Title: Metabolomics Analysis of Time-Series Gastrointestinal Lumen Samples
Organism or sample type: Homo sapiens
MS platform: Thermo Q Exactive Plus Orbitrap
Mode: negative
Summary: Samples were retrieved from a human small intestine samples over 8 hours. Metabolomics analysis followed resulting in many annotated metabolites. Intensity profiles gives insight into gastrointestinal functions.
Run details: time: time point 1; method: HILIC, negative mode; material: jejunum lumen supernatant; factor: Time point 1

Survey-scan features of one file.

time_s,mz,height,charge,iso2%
573,112.984,4.6e5,-,-
573,61.987,1.3e5,-,-
574,116.927,1.9e5,-,-
574,418.156,1.2e5,1,-
574,75.007,1.0e5,-,-
574,601.137,5.5e4,1,-
575,91.058,3.5e5,-,-
575,132.866,3.5e5,-,-
575,117.016,5.8e4,-,-
575,165.018,5.4e4,-,-
575,65.013,9.3e4,-,-
575,134.041,4.5e5,1,-
576,132.029,3.7e5,1,-
576,133.013,2.1e5,-,-
576,75.007,1.1e5,-,-
576,278.124,1.0e5,-,-
576,134.041,5.1e5,1,8
576,91.058,4.6e5,1,-
576,147.028,2.0e5,-,-
576,248.135,1.6e5,1,-
576,173.103,1.2e5,1,-
576,131.081,1.0e5,-,-
576,300.106,7.2e4,-,-
576,117.015,7.1e4,-,-
576,273.074,5.0e4,-,-
576,179.141,2.9e5,-,-
576,138.125,1.5e5,-,-
577,137.052,1.1e5,-,-
577,243.085,8.1e4,-,-
577,165.039,2.1e5,-,-
577,403.146,6.6e4,1,-
578,89.023,4.8e5,-,-
578,131.033,7.3e4,-,-
578,133.013,2.2e5,-,-
578,91.058,3.8e5,-,-
578,116.927,1.8e5,-,-
578,149.044,9.5e4,-,-
579,112.984,4.8e5,-,-
579,113.023,1.1e5,-,-
579,135.028,8.5e4,-,-
580,87.007,9.1e4,-,-
580,134.041,3.9e5,-,-
580,158.086,2.1e5,-,-
580,116.927,1.8e5,-,-
580,153.147,4.2e5,1,-
580,132.029,3.0e5,-,-
580,133.013,2.0e5,-,-
580,194.037,1.7e5,-,-
580,105.018,1.1e5,-,-
580,179.055,4.9e5,1,-
580,91.058,3.7e5,-,-
580,165.039,2.3e5,-,-
580,154.061,1.5e5,1,-
580,135.028,1.1e5,-,-
580,340.081,8.5e4,1,-
580,221.135,8.2e4,1,-
580,131.033,7.3e4,-,-
581,319.125,7.9e4,1,-
581,297.081,5.7e4,-,-
581,75.007,1.1e5,-,-
581,89.023,4.4e5,-,-
581,235.056,2.7e5,1,5
581,129.018,7.8e4,-,-
581,349.135,5.3e4,-,-
582,227.080,7.9e4,1,-
582,133.093,1.5e5,-,-
582,549.166,1.0e5,1,-
583,61.987,1.6e5,-,-
583,133.094,2.8e5,1,-
583,135.028,1.2e5,-,-
583,201.081,7.8e4,-,-
583,320.027,5.0e4,1,-
584,165.039,2.3e5,1,-
584,78.957,3.1e5,-,-
584,65.013,7.0e4,-,-
584,216.134,7.0e4,-,-
584,133.094,2.3e5,-,-
584,116.927,1.8e5,-,-
584,129.018,7.3e4,-,-
584,275.099,6.6e4,-,-
585,134.041,2.4e5,-,-
585,195.050,1.1e5,-,-
585,113.023,8.4e4,-,-
585,87.007,8.4e4,-,-
586,539.137,1.2e5,1,-
586,129.018,6.0e4,-,-
587,146.937,1.9e5,-,-
588,75.007,9.2e4,-,-
588,89.023,3.4e5,-,-
589,116.927,1.6e5,-,-
589,90.932,8.9e4,-,-
590,146.922,2.3e5,-,-
590,377.084,8.4e4,1,36
590,387.113,6.0e4,1,-
590,102.955,6.2e4,-,-
591,148.917,1.2e5,-,-
591,192.927,2.9e5,-,-
591,90.932,1.5e5,-,-
591,194.923,1.2e5,-,-
591,340.859,5.8e4,-,-
591,198.893,5.1e4,-,-
591,102.932,1.0e5,-,-
591,148.937,6.5e4,-,-
592,75.007,9.4e4,-,-
592,102.947,7.8e4,-,-
592,260.915,5.3e4,-,-
592,92.928,5.8e4,-,-
592,159.092,1.9e5,-,-
593,75.007,8.9e4,-,-
593,65.013,7.6e4,-,-
593,89.023,3.0e5,-,-
595,87.007,7.4e4,-,-
595,89.023,3.1e5,-,-
595,146.937,2.3e5,-,-
595,159.092,1.9e5,-,-
596,165.039,1.6e5,-,-
596,75.007,9.1e4,-,-
596,102.947,8.6e4,-,-
596,133.013,8.0e4,-,-
596,102.955,7.3e4,-,-
596,78.957,1.9e5,-,-
596,65.013,6.7e4,-,-
597,165.039,1.6e5,-,-
597,102.947,7.8e4,-,-
597,116.927,1.4e5,-,-
597,135.028,9.0e4,-,-
597,146.937,2.4e5,-,-
597,102.947,8.1e4,-,-
598,116.927,1.5e5,-,-
598,260.124,1.2e5,1,-
598,133.013,1.1e5,1,-
598,75.007,8.3e4,-,-
599,135.028,9.7e4,-,-
599,78.957,1.7e5,-,-
599,96.958,7.3e4,-,-
599,75.007,8.6e4,-,-
600,78.957,1.7e5,-,-
600,159.092,1.4e5,-,-
600,102.947,8.9e4,-,-
600,102.955,8.7e4,-,-
600,134.041,5.7e4,-,-
600,146.937,2.5e5,-,-
600,133.013,1.4e5,-,-
600,116.024,6.4e4,-,-
601,259.043,5.1e4,-,-
601,243.041,3.7e5,1,-
601,165.039,2.3e5,1,-
601,265.023,6.5e4,-,-
601,180.898,5.3e4,-,-
602,195.050,8.9e4,1,-
602,61.987,1.2e5,-,-
602,87.007,7.4e4,-,-
602,102.955,7.0e4,-,-
602,89.023,3.3e5,-,-
602,75.007,8.8e4,-,-
603,239.015,2.3e5,1,10
603,162.838,2.1e5,-,-
603,135.028,1.5e5,-,-
604,191.018,3.7e5,1,-
604,237.887,1.6e5,1,-
604,196.922,9.8e4,-,-
604,174.936,9.3e4,-,-
604,291.002,8.9e4,-,-
604,289.023,8.6e4,-,-
604,336.857,7.4e4,-,-
604,218.904,5.9e4,-,-
604,133.013,5.3e5,1,-
604,135.028,1.7e5,1,-
604,196.884,9.3e4,-,-
604,164.946,6.9e4,-,-
604,186.928,6.3e4,-,-
605,98.954,1.9e5,-,-
605,221.902,5.1e4,-,-
605,146.937,2.5e5,-,-
605,61.987,1.1e5,-,-
606,160.974,1.7e5,-,-
606,130.982,1.2e5,-,-
606,128.876,7.0e4,-,-
606,114.987,9.9e4,-,-
606,164.933,5.4e4,1,13
607,138.905,5.1e4,-,-
607,130.982,4.4e5,1,13
607,304.908,1.3e5,1,39
607,322.940,1.3e5,1,26
607,246.959,1.1e5,1,-
607,262.929,1.1e5,1,61
607,148.948,1.0e5,1,40
607,386.938,9.9e4,-,-
608,126.879,3.5e5,-,-
608,114.987,2.3e5,1,14
608,136.908,1.9e5,-,-
608,294.879,8.8e4,1,42
608,92.918,6.0e4,-,-
608,226.965,2.5e5,1,14
608,160.840,4.8e5,1,93
608,128.876,2.2e5,-,-
608,61.987,1.2e5,-,-
610,128.876,1.5e5,-,-
610,162.838,4.7e5,-,-
611,102.947,1.0e5,-,-
